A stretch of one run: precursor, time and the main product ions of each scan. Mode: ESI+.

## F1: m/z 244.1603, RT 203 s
```text
132.0414; I=11
158.0611; I=54
159.0692; I=100
160.0720; I=20
162.0519; I=22
172.0722; I=50
173.0827; I=16
174.0551; I=12
176.0656; I=11
183.0713; I=11
184.0764; I=23
186.0560; I=11
198.0875; I=11
242.1553; I=12
```

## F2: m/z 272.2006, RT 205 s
```text
107.0871; I=5
159.0662; I=28
160.0719; I=5
162.0521; I=5
172.0760; I=19
173.0893; I=9
175.0608; I=7
184.0773; I=27
185.0801; I=21
186.0906; I=8
212.1114; I=6
214.1213; I=6
270.1864; I=35
272.2046; I=100
```

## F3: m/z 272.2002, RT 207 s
```text
146.0675; I=3
158.0596; I=3
159.0680; I=11
160.0711; I=10
168.0781; I=4
169.0878; I=6
172.0755; I=21
173.0792; I=10
175.0596; I=10
184.0748; I=28
185.0833; I=21
186.0887; I=13
270.1864; I=39
272.2010; I=100
```

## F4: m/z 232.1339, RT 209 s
```text
104.0486; I=7
130.0616; I=7
133.0494; I=8
138.0608; I=10
147.0661; I=45
158.0514; I=6
159.0668; I=48
162.0510; I=7
175.0618; I=100
176.0708; I=17
187.0545; I=7
188.0675; I=7
230.1546; I=72
232.1364; I=94
```

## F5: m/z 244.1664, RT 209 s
```text
145.0523; I=5
155.0766; I=5
159.0683; I=88
160.0723; I=16
163.0750; I=7
172.0750; I=33
174.0841; I=5
175.0622; I=9
183.0745; I=11
184.0819; I=14
185.0791; I=8
186.0620; I=7
242.1584; I=13
244.1699; I=100
```

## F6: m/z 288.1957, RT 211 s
```text
132.0464; I=11
159.0672; I=60
162.0544; I=10
172.0717; I=14
175.0646; I=16
183.0684; I=11
184.0760; I=22
185.0783; I=12
186.0898; I=33
188.0705; I=11
270.1875; I=37
271.1870; I=11
286.1822; I=40
288.1940; I=100
```

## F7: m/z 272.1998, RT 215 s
```text
130.0632; I=3
159.0678; I=18
160.0715; I=5
168.0833; I=3
172.0779; I=18
173.0809; I=3
175.0632; I=4
184.0750; I=21
185.0823; I=17
186.0882; I=7
188.0692; I=3
198.0900; I=4
270.1866; I=34
272.2016; I=100
```

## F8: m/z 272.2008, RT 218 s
```text
130.0620; I=3
159.0681; I=28
160.0722; I=6
168.0821; I=3
172.0757; I=31
173.0769; I=8
175.0598; I=7
184.0769; I=26
185.0795; I=15
186.0862; I=2
187.0888; I=2
198.0928; I=6
270.1824; I=32
272.2000; I=100
```

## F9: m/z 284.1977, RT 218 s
```text
158.0590; I=53
159.0688; I=73
160.0737; I=27
162.0555; I=30
172.0699; I=25
175.0627; I=44
183.0639; I=36
184.0750; I=100
185.8876; I=24
186.0541; I=60
188.0690; I=32
198.0929; I=89
240.1431; I=53
268.1682; I=32
```

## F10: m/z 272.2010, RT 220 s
```text
145.0520; I=4
158.0620; I=2
159.0668; I=32
160.0767; I=5
168.0830; I=2
172.0738; I=23
184.0742; I=30
185.0840; I=15
186.0868; I=6
187.0966; I=3
188.0756; I=3
198.0914; I=6
270.1865; I=44
272.2033; I=100
```

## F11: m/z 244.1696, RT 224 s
```text
158.0557; I=2
159.0683; I=40
160.0724; I=6
172.0774; I=14
173.0795; I=3
174.0552; I=1
175.0625; I=2
184.0760; I=16
185.0825; I=4
186.0805; I=2
242.1515; I=5
244.1704; I=100
```

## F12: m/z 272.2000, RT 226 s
```text
146.0574; I=3
158.0549; I=3
159.0668; I=30
160.0723; I=5
168.0815; I=2
172.0753; I=21
173.0847; I=4
184.0753; I=23
185.0818; I=24
186.0888; I=8
188.0715; I=2
198.0911; I=4
270.1849; I=36
272.2020; I=100
```

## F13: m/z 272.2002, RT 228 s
```text
159.0685; I=29
160.0722; I=4
168.0824; I=2
169.0841; I=2
172.0757; I=19
173.0804; I=5
175.0588; I=2
183.0656; I=2
184.0757; I=30
185.0820; I=16
186.0864; I=8
198.0883; I=5
270.1869; I=38
272.2022; I=100
```

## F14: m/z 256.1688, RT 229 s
```text
146.0633; I=16
158.0592; I=49
159.0647; I=78
162.0537; I=15
172.0740; I=51
174.0556; I=18
175.0613; I=31
183.0683; I=32
184.0767; I=60
186.0558; I=67
188.0727; I=20
198.0929; I=100
212.1053; I=21
256.1650; I=17
```

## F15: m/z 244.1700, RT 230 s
```text
158.0589; I=3
159.0682; I=66
160.0720; I=12
168.0813; I=10
172.0753; I=30
173.0817; I=9
175.0609; I=6
184.0759; I=59
185.0815; I=27
186.0869; I=11
198.0895; I=3
199.0985; I=3
242.1546; I=48
244.1701; I=100
```

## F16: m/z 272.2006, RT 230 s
```text
146.0602; I=2
158.0556; I=2
159.0671; I=30
160.0742; I=8
168.0827; I=3
172.0738; I=17
173.0798; I=5
184.0756; I=28
185.0811; I=14
186.0884; I=7
187.0935; I=2
198.0892; I=3
270.1855; I=46
272.2019; I=100
```

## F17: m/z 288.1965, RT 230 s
```text
159.0672; I=30
160.0724; I=9
162.0530; I=9
172.0773; I=17
175.0635; I=24
183.0754; I=8
184.0743; I=17
186.0891; I=10
198.0899; I=13
199.0964; I=5
240.1455; I=5
270.1931; I=9
286.1844; I=32
288.1980; I=100
```

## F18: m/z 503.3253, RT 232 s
```text
244.1706; I=100
245.1729; I=15
246.1732; I=3
260.1634; I=33
261.1593; I=3
```

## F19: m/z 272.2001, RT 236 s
```text
146.0596; I=3
158.0562; I=3
159.0678; I=42
160.0732; I=8
168.0844; I=7
172.0773; I=26
173.0823; I=7
175.0610; I=4
184.0769; I=35
185.0830; I=14
186.0893; I=7
198.0900; I=6
270.1861; I=39
272.2018; I=100
```

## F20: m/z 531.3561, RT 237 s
```text
127.0839; I=5
159.0706; I=5
185.0810; I=5
258.1910; I=7
260.1655; I=76
261.1699; I=15
262.1654; I=5
270.1853; I=100
271.1886; I=21
272.2017; I=98
273.2031; I=18
274.1844; I=9
315.6779; I=5
331.9293; I=8
```

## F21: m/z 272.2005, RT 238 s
```text
147.0641; I=1
159.0680; I=28
160.0722; I=3
168.0799; I=3
172.0760; I=20
173.0810; I=5
175.0629; I=3
184.0750; I=23
185.0816; I=16
186.0916; I=5
187.0973; I=2
198.0926; I=4
270.1862; I=43
272.2037; I=100
```

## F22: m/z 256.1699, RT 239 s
```text
146.0627; I=35
147.0600; I=15
159.0688; I=74
172.0755; I=39
173.0808; I=19
174.0549; I=48
175.0634; I=97
184.0718; I=42
185.0785; I=40
186.0564; I=100
188.0731; I=44
198.0919; I=12
200.0677; I=20
256.1689; I=26
```

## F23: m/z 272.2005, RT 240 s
```text
158.0617; I=3
159.0674; I=31
160.0715; I=5
168.0809; I=3
172.0746; I=22
173.0816; I=7
175.0626; I=2
184.0737; I=31
185.0812; I=16
186.0901; I=7
188.0739; I=2
198.0909; I=4
270.1857; I=31
272.2014; I=100
```

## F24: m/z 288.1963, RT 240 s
```text
158.0586; I=10
159.0671; I=37
160.0707; I=9
162.0546; I=9
172.0751; I=16
175.0624; I=27
183.0664; I=8
184.0740; I=15
185.0821; I=7
186.0856; I=10
188.0714; I=7
198.0911; I=14
286.1808; I=31
288.1959; I=100
```

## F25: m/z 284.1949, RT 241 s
```text
146.0593; I=18
158.0574; I=27
159.0675; I=44
162.0543; I=27
172.0743; I=32
174.0523; I=25
175.0630; I=36
183.0649; I=27
184.0762; I=49
185.0843; I=24
186.0609; I=25
198.0910; I=100
199.0900; I=17
240.1414; I=18
```

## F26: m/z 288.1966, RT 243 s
```text
158.0569; I=8
159.0673; I=29
160.0737; I=5
162.0540; I=13
172.0762; I=18
175.0613; I=17
183.0677; I=4
184.0760; I=19
185.0809; I=5
186.0833; I=8
188.0733; I=5
198.0924; I=17
286.1809; I=40
288.1976; I=100
```

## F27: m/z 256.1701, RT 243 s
```text
130.0686; I=18
146.0601; I=12
147.0670; I=12
159.0687; I=58
172.0736; I=19
173.0806; I=12
175.0618; I=48
184.0744; I=32
186.0551; I=100
187.0574; I=11
188.0692; I=30
198.0873; I=13
202.0832; I=10
256.1679; I=49
```

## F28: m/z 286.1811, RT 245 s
```text
158.0586; I=12
159.0671; I=56
162.0563; I=19
172.0764; I=28
174.0557; I=11
175.0609; I=17
183.0696; I=13
184.0763; I=48
185.0787; I=16
188.0707; I=12
198.0912; I=51
240.1379; I=9
270.1846; I=9
286.1820; I=100
```

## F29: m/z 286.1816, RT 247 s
```text
158.0617; I=13
159.0675; I=50
162.0544; I=21
172.0750; I=17
175.0610; I=26
183.0663; I=13
184.0771; I=51
185.0803; I=15
186.0837; I=20
188.0709; I=13
198.0897; I=53
199.0965; I=14
212.1053; I=13
286.1819; I=100
```

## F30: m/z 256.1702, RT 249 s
```text
146.0599; I=14
147.0668; I=17
158.0601; I=10
159.0669; I=38
168.0797; I=22
172.0742; I=42
173.0778; I=15
175.0641; I=92
184.0757; I=100
185.0833; I=57
186.0560; I=48
188.0731; I=23
200.0714; I=10
256.1715; I=85
```

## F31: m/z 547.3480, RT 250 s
```text
162.0574; I=6
199.0891; I=3
260.1656; I=14
261.1719; I=6
270.1843; I=4
272.2005; I=9
286.1818; I=100
287.1857; I=25
288.1972; I=75
289.1972; I=14
390.8296; I=3
```

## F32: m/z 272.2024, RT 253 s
```text
158.0604; I=1
159.0683; I=36
160.0728; I=4
168.0811; I=3
172.0764; I=21
173.0816; I=4
175.0632; I=2
184.0763; I=30
185.0826; I=16
186.0896; I=6
198.0906; I=2
270.1874; I=39
272.2030; I=100
```

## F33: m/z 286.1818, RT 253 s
```text
146.0607; I=10
158.0577; I=12
159.0672; I=64
162.0555; I=25
172.0742; I=18
174.0578; I=9
175.0622; I=23
176.0686; I=9
183.0705; I=10
184.0755; I=44
186.0831; I=25
198.0915; I=45
284.2018; I=15
286.1812; I=100
```

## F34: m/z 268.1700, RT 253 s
```text
159.0678; I=24
168.0820; I=8
172.0761; I=18
184.0760; I=100
185.0837; I=39
186.0906; I=9
198.0900; I=9
```

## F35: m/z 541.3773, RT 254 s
```text
185.0791; I=5
270.1862; I=100
271.1875; I=19
272.1996; I=65
273.2063; I=9
```

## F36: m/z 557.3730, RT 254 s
```text
186.0962; I=5
270.1858; I=100
271.1825; I=18
272.2012; I=97
273.2061; I=11
274.1879; I=11
275.1758; I=7
284.1884; I=19
286.1788; I=66
287.1822; I=13
288.1992; I=47
289.2055; I=5
325.0204; I=7
388.8781; I=7
```

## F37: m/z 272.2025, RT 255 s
```text
159.0687; I=34
160.0719; I=5
168.0806; I=3
172.0763; I=17
173.0820; I=4
175.0621; I=1
184.0766; I=24
185.0823; I=13
186.0901; I=5
198.0905; I=3
270.1870; I=40
272.2031; I=100
```

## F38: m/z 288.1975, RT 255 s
```text
158.0592; I=6
159.0677; I=39
160.0724; I=4
162.0544; I=11
172.0768; I=11
173.0798; I=4
175.0627; I=9
183.0682; I=4
184.0740; I=12
185.0807; I=3
186.0881; I=14
198.0916; I=10
286.1826; I=27
288.1981; I=100
```

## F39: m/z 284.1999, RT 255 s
```text
158.0594; I=47
159.0672; I=65
160.0734; I=20
162.0541; I=16
172.0735; I=50
175.0602; I=25
183.0663; I=15
184.0757; I=100
198.0934; I=76
200.0764; I=14
202.0847; I=14
212.1053; I=28
240.1422; I=26
284.2036; I=74
```

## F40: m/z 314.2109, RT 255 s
```text
159.0653; I=46
160.0727; I=16
172.0743; I=27
175.0625; I=15
184.0718; I=15
185.0803; I=11
188.0724; I=25
190.0824; I=11
192.0384; I=11
198.0907; I=20
227.1067; I=11
272.1952; I=18
296.2026; I=14
314.2124; I=100
```

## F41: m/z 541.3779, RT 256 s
```text
185.0836; I=3
260.1710; I=3
270.1853; I=100
271.1890; I=18
272.2007; I=81
273.2078; I=12
286.1809; I=3
```

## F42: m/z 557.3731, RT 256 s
```text
221.9989; I=5
270.1844; I=100
271.1899; I=42
272.2010; I=96
273.2023; I=8
274.1935; I=5
284.2054; I=7
285.1964; I=7
286.1808; I=48
287.1872; I=24
288.1970; I=62
289.2036; I=10
302.1449; I=6
352.1315; I=6
```

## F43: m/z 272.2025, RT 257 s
```text
158.0607; I=2
159.0689; I=37
160.0717; I=4
168.0818; I=2
172.0762; I=20
173.0815; I=5
175.0622; I=2
184.0768; I=28
185.0826; I=13
186.0895; I=6
198.0921; I=2
270.1878; I=42
272.2030; I=100
```

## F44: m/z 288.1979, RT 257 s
```text
158.0605; I=8
159.0686; I=44
160.0726; I=5
162.0553; I=10
172.0761; I=14
173.0838; I=4
175.0620; I=8
184.0752; I=15
185.0820; I=4
186.0881; I=9
188.0712; I=4
198.0913; I=14
286.1825; I=24
288.1980; I=100
```

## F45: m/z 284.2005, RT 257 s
```text
146.0605; I=34
158.0590; I=42
159.0675; I=86
160.0744; I=25
162.0543; I=40
172.0757; I=40
175.0626; I=26
183.0688; I=33
184.0759; I=96
185.0832; I=23
198.0918; I=100
212.1081; I=20
240.1437; I=23
284.2012; I=39
```

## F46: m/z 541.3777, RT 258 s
```text
270.1859; I=100
271.1912; I=14
272.2008; I=73
273.2050; I=10
286.1767; I=3
```

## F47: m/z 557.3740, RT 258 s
```text
159.0664; I=6
160.0710; I=5
199.0980; I=5
239.0742; I=5
270.1853; I=100
271.1900; I=20
272.2011; I=56
273.2032; I=17
284.1942; I=7
286.1816; I=70
287.1899; I=12
288.1957; I=71
289.2025; I=16
300.1763; I=4
```

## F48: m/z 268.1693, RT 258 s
```text
159.0686; I=31
168.0807; I=9
172.0751; I=19
184.0766; I=100
185.0840; I=44
186.0907; I=12
198.0906; I=7
199.0963; I=3
210.0908; I=3
```

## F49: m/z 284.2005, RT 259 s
```text
158.0602; I=25
159.0673; I=53
172.0751; I=39
175.0604; I=15
183.0691; I=15
184.0748; I=68
185.0835; I=22
186.0582; I=32
188.0696; I=13
198.0921; I=100
199.0954; I=15
212.1062; I=13
240.1380; I=15
284.1999; I=39
```

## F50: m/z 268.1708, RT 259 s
```text
159.0677; I=24
168.0807; I=11
172.0767; I=20
184.0764; I=100
185.0834; I=44
186.0905; I=14
198.0908; I=7
```

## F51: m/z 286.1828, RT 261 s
```text
158.0605; I=13
159.0680; I=48
160.0732; I=7
162.0553; I=12
172.0764; I=18
175.0621; I=10
183.0684; I=17
184.0763; I=49
185.0818; I=16
186.0794; I=10
198.0919; I=60
199.0963; I=12
212.1092; I=8
286.1824; I=100
```

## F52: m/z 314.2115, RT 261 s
```text
158.0632; I=12
159.0669; I=56
160.0707; I=12
172.0730; I=37
174.0529; I=9
175.0618; I=35
184.0764; I=33
186.0882; I=21
188.0798; I=12
197.0793; I=11
206.9168; I=8
210.0941; I=17
312.1960; I=10
314.2098; I=100
```

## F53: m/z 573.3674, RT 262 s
```text
198.0918; I=3
286.1814; I=100
287.1857; I=19
288.1956; I=34
```

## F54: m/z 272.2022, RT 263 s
```text
158.0603; I=1
159.0689; I=34
160.0729; I=4
168.0810; I=3
172.0767; I=19
173.0816; I=4
175.0634; I=2
184.0770; I=27
185.0834; I=12
186.0895; I=5
198.0928; I=2
270.1882; I=32
272.2033; I=100
```

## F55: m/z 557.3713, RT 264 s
```text
175.0655; I=5
269.9673; I=6
270.1851; I=98
271.1881; I=18
272.2011; I=100
273.2080; I=14
284.2040; I=31
285.2068; I=15
286.1792; I=30
287.1803; I=15
288.1972; I=81
289.2060; I=13
299.2274; I=6
354.0003; I=5
```

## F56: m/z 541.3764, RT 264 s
```text
270.1854; I=100
271.1886; I=20
272.2017; I=72
273.2029; I=4
274.1786; I=4
```

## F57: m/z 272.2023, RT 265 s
```text
159.0691; I=28
160.0723; I=4
168.0812; I=3
172.0764; I=19
173.0812; I=4
175.0628; I=2
184.0767; I=31
185.0836; I=16
186.0893; I=6
198.0930; I=2
270.1879; I=53
272.2034; I=100
```

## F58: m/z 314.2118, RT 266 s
```text
158.0579; I=17
159.0678; I=26
160.0746; I=11
162.0535; I=13
171.0587; I=7
172.0750; I=41
175.0652; I=11
184.0745; I=22
186.0957; I=9
188.0702; I=11
197.0868; I=7
198.0897; I=10
296.1997; I=8
314.2115; I=100
```

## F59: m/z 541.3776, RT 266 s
```text
270.1872; I=100
271.1895; I=17
272.2018; I=34
273.2068; I=6
```

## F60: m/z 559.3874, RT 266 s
```text
270.1872; I=100
271.1907; I=33
272.2009; I=77
273.2102; I=8
284.2008; I=10
285.2012; I=12
286.1790; I=8
288.1946; I=70
289.1968; I=18
290.2004; I=4
292.1742; I=5
298.2222; I=4
```

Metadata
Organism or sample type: Pseudomonas aeruginosa
Mass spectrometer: microTOF LC
This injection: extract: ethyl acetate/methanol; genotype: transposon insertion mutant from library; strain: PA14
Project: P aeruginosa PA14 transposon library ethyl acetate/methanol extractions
